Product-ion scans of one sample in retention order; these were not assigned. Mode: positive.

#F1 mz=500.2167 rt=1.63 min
180.021 (7), 222.032 (22), 223.034 (4), 224.029 (6), 239.058 (19), 240.062 (3), 241.056 (5), 261.124 (3), 291.145 (100), 292.148 (15)

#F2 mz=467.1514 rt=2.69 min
70.066 (8), 180.021 (36), 181.098 (13), 193.053 (9), 222.032 (100), 223.035 (11), 224.029 (17), 229.100 (10), 239.058 (87), 241.055 (12)

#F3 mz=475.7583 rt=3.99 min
70.068 (100), 86.100 (25), 110.076 (53), 116.075 (30), 136.081 (22), 183.156 (15), 226.127 (39), 229.163 (99), 233.138 (24), 426.238 (18)

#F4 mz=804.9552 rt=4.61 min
127.087 (5), 155.082 (14), 229.155 (100), 230.158 (12), 302.150 (10), 308.198 (5), 376.224 (7), 530.298 (96), 531.301 (29), 532.303 (6)

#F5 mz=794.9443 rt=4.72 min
127.087 (4), 155.081 (13), 229.155 (100), 230.158 (13), 302.151 (9), 376.224 (7), 530.298 (66), 531.301 (21), 532.304 (4)

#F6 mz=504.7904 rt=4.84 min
70.065 (21), 101.071 (5), 133.061 (4), 197.129 (4), 213.087 (9), 226.119 (15), 230.114 (100), 231.117 (11), 339.203 (6), 468.245 (5)

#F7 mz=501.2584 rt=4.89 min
70.065 (29), 86.097 (4), 120.081 (4), 133.061 (4), 155.081 (8), 183.149 (7), 213.087 (10), 226.119 (7), 230.113 (100), 231.117 (6)

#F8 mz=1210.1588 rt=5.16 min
594.325 (5), 1001.509 (100), 1002.513 (58), 1003.515 (20), 1004.517 (4)

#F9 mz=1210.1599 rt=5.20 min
594.328 (4), 790.411 (5), 1001.509 (100), 1002.511 (59), 1003.514 (18), 1004.516 (4)

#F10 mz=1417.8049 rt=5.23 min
790.416 (1), 852.484 (2), 1417.805 (100)

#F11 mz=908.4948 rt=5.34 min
229.155 (15), 383.230 (40), 384.233 (9), 583.325 (10), 781.461 (7), 790.412 (100), 791.416 (47), 792.417 (13), 827.430 (19), 828.432 (8)

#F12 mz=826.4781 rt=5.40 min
183.149 (8), 211.145 (23), 229.155 (62), 230.158 (8), 324.228 (14), 337.224 (7), 365.219 (11), 552.376 (100), 553.380 (33), 594.327 (12)

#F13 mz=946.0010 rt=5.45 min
229.154 (14), 365.218 (9), 383.229 (37), 384.233 (7), 552.376 (21), 594.326 (19), 595.328 (6), 790.413 (100), 791.417 (48), 792.420 (13)

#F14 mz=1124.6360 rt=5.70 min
342.181 (9), 344.182 (10), 455.265 (12), 583.325 (37), 584.328 (11), 781.461 (15), 782.463 (7), 926.498 (36), 927.502 (19), 1124.635 (100)

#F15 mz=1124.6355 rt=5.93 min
342.181 (11), 344.182 (12), 455.265 (15), 583.325 (56), 584.327 (18), 781.463 (33), 782.466 (14), 926.501 (62), 927.504 (31), 1124.638 (100)

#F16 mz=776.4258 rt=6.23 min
70.065 (11), 230.113 (14), 245.113 (100), 246.116 (12), 331.161 (9), 583.326 (11), 725.418 (32), 726.422 (14), 774.417 (13), 776.423 (40)

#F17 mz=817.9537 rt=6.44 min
70.065 (17), 183.149 (8), 229.154 (7), 230.114 (100), 231.117 (10), 244.130 (8), 245.115 (7), 337.224 (7), 415.218 (8), 817.950 (49)

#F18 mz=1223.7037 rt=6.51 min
342.181 (8), 455.265 (8), 583.324 (23), 584.327 (7), 752.471 (6), 880.528 (17), 881.531 (8), 926.497 (31), 927.500 (15), 1223.703 (100)

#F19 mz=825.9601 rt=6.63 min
227.102 (35), 230.113 (26), 296.196 (19), 331.161 (18), 344.181 (100), 345.185 (15), 583.325 (23), 725.419 (50), 726.422 (19), 825.958 (66)

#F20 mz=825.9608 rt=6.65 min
227.102 (32), 230.114 (22), 296.197 (20), 331.161 (18), 344.181 (100), 345.185 (17), 583.325 (25), 725.419 (51), 726.423 (19), 825.958 (61)

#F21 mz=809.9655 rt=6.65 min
70.065 (3), 200.139 (4), 215.139 (5), 263.139 (21), 264.142 (3), 360.192 (100), 361.195 (19), 459.260 (3), 809.962 (19)

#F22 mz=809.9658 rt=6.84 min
200.139 (4), 263.139 (21), 264.142 (3), 360.191 (100), 361.195 (21), 459.261 (4), 809.963 (16)

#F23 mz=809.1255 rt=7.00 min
70.065 (14), 215.139 (9), 245.113 (100), 246.116 (12), 263.139 (9), 360.192 (34), 566.329 (9), 583.324 (11), 807.445 (16), 809.123 (54)

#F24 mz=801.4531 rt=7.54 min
70.065 (12), 245.113 (18), 263.139 (25), 360.192 (100), 361.195 (23), 696.399 (13), 696.904 (9), 799.454 (8), 799.797 (8), 801.449 (17)

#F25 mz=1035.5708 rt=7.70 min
245.113 (100), 246.116 (9), 344.181 (14), 583.325 (16), 638.350 (6), 827.430 (16), 828.433 (7), 930.019 (6), 1032.606 (8), 1035.571 (93)

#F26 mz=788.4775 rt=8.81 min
278.151 (100), 279.155 (17), 296.162 (3), 533.313 (14), 534.316 (6)

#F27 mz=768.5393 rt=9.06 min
376.260 (100), 377.263 (19), 393.286 (33), 394.288 (9), 395.233 (4), 398.242 (56)

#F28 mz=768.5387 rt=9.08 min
376.259 (100), 377.263 (23), 393.285 (36), 394.289 (8), 398.241 (60)

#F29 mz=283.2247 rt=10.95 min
144.081 (9), 173.083 (100), 174.088 (7), 184.076 (8), 186.091 (20), 187.098 (5), 283.225 (5)

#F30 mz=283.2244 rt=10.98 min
144.081 (9), 173.084 (100), 174.090 (7), 184.076 (6), 186.092 (24), 187.099 (7), 198.092 (5), 283.225 (5)

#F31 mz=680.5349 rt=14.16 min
115.086 (27), 231.142 (6), 350.258 (40), 350.760 (15), 351.301 (9), 353.266 (100), 354.269 (17), 369.312 (9), 515.395 (19), 515.897 (14)

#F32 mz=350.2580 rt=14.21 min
95.086 (11), 112.027 (13), 131.002 (41), 231.142 (17), 239.237 (16), 295.194 (26), 313.206 (18), 313.274 (21), 331.215 (14), 350.258 (100)

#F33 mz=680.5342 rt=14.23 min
115.087 (19), 231.143 (8), 350.258 (47), 350.760 (20), 351.301 (7), 353.266 (100), 354.270 (16), 369.311 (7), 515.395 (23), 515.897 (15)

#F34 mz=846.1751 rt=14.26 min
350.258 (100), 350.760 (42), 351.262 (11), 515.395 (49), 515.898 (30), 516.400 (11), 680.533 (3)

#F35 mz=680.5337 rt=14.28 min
115.086 (17), 231.143 (9), 350.258 (47), 350.759 (19), 351.300 (7), 353.266 (100), 354.270 (16), 369.311 (6), 515.396 (21), 515.897 (14)

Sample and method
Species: Burkholderia
MS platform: impact
Preparation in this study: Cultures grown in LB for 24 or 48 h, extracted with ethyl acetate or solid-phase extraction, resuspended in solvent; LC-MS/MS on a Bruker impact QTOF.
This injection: time: 24 h; medium: LB; extract: solid-phase extraction; strain: Burkholderia ambifaria H14274
Dataset: Burkholderia trimethoprim LB
Tags: Burkholderia, Trimethoprim
MassIVE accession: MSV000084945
